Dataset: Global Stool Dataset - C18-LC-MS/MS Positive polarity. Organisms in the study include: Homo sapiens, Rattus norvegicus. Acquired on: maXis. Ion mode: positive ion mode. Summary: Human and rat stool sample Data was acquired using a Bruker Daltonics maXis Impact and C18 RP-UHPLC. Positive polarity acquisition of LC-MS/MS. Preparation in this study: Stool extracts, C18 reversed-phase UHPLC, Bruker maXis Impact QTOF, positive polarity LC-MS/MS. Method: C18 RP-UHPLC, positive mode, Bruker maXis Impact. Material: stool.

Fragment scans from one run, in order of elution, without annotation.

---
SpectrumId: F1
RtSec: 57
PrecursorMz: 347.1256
peak_mz: [167.0812,136.0746,139.0842,256.0967,258.1111,273.1209,200.1383,111.0895,168.0851,230.1153,166.0820,189.0894,197.0658,138.0899,129.1000,216.0674,139.0505,284.1078,120.0810,198.0863,161.1006,223.1212]
i: [100.0,24.2,24.2,22.2,19.7,18.1,14.6,14.0,12.9,12.9,12.6,12.5,11.6,11.0,10.9,10.8,10.6,10.6,10.5,10.3,9.9,9.7]

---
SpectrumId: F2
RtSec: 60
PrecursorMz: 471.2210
peak_mz: [197.0678,129.1019,188.0724,315.1344,229.1558,286.1681,269.1275,471.2175,156.0805,205.0972,208.0707,110.0713,290.1091,298.1125,146.0552,277.0718,167.0581,157.0464,451.2417,176.0719,337.1860,128.0722]
i: [100.0,66.7,52.8,45.7,29.7,29.0,28.0,26.7,25.5,25.1,22.7,22.5,22.1,21.3,20.6,20.2,19.6,19.4,19.4,19.2,18.9,18.7]

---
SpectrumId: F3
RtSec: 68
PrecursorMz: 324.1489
peak_mz: [120.0796,164.0686,162.0935,177.1035,165.0669,322.1582,182.0795,324.1525,135.0419,136.1128,277.1577,211.0221,304.1510,195.0835,277.1203,181.1004,187.0730,115.0883,159.0939,109.0703,213.1228,165.0935]
i: [100.0,51.2,38.2,37.0,27.5,20.8,20.5,20.4,19.8,19.3,19.0,18.7,18.1,17.1,17.1,16.3,16.3,16.2,15.9,15.6,15.6,15.3]

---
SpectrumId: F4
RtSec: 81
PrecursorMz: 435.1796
peak_mz: [435.1839,260.0825,141.0650,213.0851,361.1463,127.0865,178.0865,260.1143,209.0888,173.0755,116.0694,258.1380,289.0806,433.1879,123.0806,188.0669,174.9175,189.0627,231.0845,252.0788,239.0761,212.0983]
i: [100.0,29.7,29.4,29.0,28.5,27.6,26.2,24.8,24.6,24.4,24.1,24.1,22.5,22.5,22.1,21.6,20.9,20.7,20.5,20.5,20.2,20.0]

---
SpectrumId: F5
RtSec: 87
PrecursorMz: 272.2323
peak_mz: [100.0751,156.1361,142.1214,272.2330,178.1175,112.1143,171.1443,151.0868,216.1087,120.0452,188.1767,185.0817,156.0762,179.1230,239.0863,147.0088,188.1057,174.0935,200.1052,178.0831,230.2180,255.2074]
i: [100.0,66.6,64.1,50.6,23.7,20.7,20.1,19.5,19.3,19.2,18.3,18.1,17.7,17.2,16.9,16.7,16.6,16.4,15.9,15.8,15.8,15.8]

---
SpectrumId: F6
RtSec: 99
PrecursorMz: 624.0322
peak_mz: [622.0287,540.0039,477.9874,558.0176,475.9893,624.0333,413.9704,393.9692]
i: [100.0,20.2,7.7,5.8,4.4,4.0,3.9,3.2]

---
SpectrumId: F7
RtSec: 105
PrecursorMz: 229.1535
peak_mz: [151.0637,188.0696,180.0654,212.0925,185.1068,123.0441,174.0536,155.0796,156.0465,120.1041,73.9212,113.9779,183.0871,202.0843,145.9230,175.0831,184.0893,122.0770,124.1037,125.0644,147.0329,163.0698]
i: [100.0,96.8,60.0,56.3,55.8,50.0,48.4,47.9,46.9,45.3,38.9,38.9,38.9,38.9,38.4,38.4,38.4,37.9,37.4,37.4,37.4,37.4]

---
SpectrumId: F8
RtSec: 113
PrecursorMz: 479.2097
peak_mz: [479.2078,204.0669,300.1201,331.1297,405.1740,460.1285,318.6982,254.0881,244.1668,134.0220,110.0669,308.1798,363.1592,374.1500,201.0878,241.0553,393.1711,123.0848,197.1359,306.1488,136.0501,185.0877]
i: [100.0,21.8,19.0,18.8,18.0,17.7,17.3,16.7,15.7,14.7,14.5,14.5,14.5,14.5,14.3,14.3,14.3,14.1,14.1,14.1,13.9,13.9]

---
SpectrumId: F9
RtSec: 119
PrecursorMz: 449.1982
peak_mz: [449.1979,182.0909,213.0707,241.1390,140.0681,217.0775,218.1184,150.0905,220.0560,167.0816,404.1293,447.1776,223.0930,361.1685,292.1235,114.0671,120.0814,230.0975,271.0236,298.1232,207.0911,219.0647]
i: [100.0,15.6,13.1,12.7,12.6,12.1,12.0,11.7,11.4,11.1,10.5,10.0,9.9,9.7,9.5,9.3,9.3,9.1,9.1,9.1,9.0,9.0]

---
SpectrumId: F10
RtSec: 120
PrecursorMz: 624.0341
peak_mz: [622.0292,540.0046,477.9889,558.0140,475.9921,413.9767,393.9695,455.9847]
i: [100.0,18.0,9.1,5.4,5.4,5.2,4.7,3.9]

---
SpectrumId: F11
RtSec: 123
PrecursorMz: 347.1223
peak_mz: [167.0800,139.0845,200.1378,152.0717,141.0953,345.1604,155.1173,143.0806,136.0711,232.0918,191.0773,202.1380,150.0611,176.1096,163.0613,303.0858,169.0954,265.1507,186.1160,183.1078,215.0683,165.0678]
i: [100.0,45.7,38.1,36.5,32.9,29.6,28.9,25.8,23.3,23.1,21.0,21.0,20.5,20.3,19.7,18.7,18.4,17.8,17.4,17.2,17.2,16.8]

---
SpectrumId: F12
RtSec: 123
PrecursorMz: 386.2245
peak_mz: [386.2245,110.0708,340.2230,384.1634,211.1576,112.0872,120.0802,113.0721,136.0735,272.0979,367.1442,229.1531,173.1265,340.1622,156.0723,220.0524,228.1803,175.0831,222.0935,341.1965,187.0902,144.0641]
i: [100.0,65.0,63.9,35.7,31.1,28.8,25.9,24.9,24.9,24.5,24.3,23.8,23.6,22.7,22.2,21.7,21.1,20.6,19.4,19.4,18.5,17.8]
